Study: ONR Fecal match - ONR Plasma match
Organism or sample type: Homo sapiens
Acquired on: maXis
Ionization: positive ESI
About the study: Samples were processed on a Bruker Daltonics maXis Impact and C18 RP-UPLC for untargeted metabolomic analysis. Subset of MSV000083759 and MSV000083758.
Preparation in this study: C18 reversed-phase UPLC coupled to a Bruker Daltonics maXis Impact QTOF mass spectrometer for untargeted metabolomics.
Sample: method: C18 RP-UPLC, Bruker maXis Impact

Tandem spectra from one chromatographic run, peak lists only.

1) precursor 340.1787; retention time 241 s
{"moz": [164.9245],
 "y": [100]}

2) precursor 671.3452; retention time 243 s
{"moz": [613.3459, 614.3453, 623.0311, 671.3470],
 "y": [4, 3, 3, 100]}

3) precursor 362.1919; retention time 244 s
{"moz": [218.1516, 260.1680, 362.1909],
 "y": [22, 33, 100]}

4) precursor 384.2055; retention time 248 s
{"moz": [222.1538, 381.6963, 384.2051],
 "y": [5, 5, 100]}

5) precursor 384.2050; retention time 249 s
{"moz": [140.0645, 384.2030],
 "y": [17, 100]}

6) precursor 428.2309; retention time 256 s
{"moz": [89.0573, 133.0887, 233.0773, 251.0858, 262.2002, 425.2234, 428.2291],
 "y": [5, 6, 8, 5, 6, 8, 100]}

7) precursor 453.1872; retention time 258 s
{"moz": [436.2699, 450.2449, 450.7452, 451.2479, 453.1899],
 "y": [7, 100, 55, 20, 9]}

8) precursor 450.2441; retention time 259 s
{"moz": [147.0443, 177.1122, 447.2432, 450.2428],
 "y": [3, 3, 3, 100]}

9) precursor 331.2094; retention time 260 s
{"moz": [227.0790, 227.1155, 228.1312, 240.0904, 255.1110, 312.2489, 329.1944, 331.2090],
 "y": [5, 5, 4, 5, 23, 3, 10, 100]}

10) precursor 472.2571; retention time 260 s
{"moz": [89.0587, 133.0840, 140.0689, 196.0848, 277.0967, 290.2112, 447.2326, 454.2842, 469.2475, 469.7527, 470.2456, 472.2563],
 "y": [1, 1, 1, 1, 2, 4, 1, 1, 6, 3, 2, 100]}

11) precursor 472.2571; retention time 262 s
{"moz": [469.7478, 472.2574],
 "y": [4, 100]}

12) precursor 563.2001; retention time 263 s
{"moz": [389.2297, 527.2284, 528.2220, 563.1972],
 "y": [7, 16, 5, 100]}
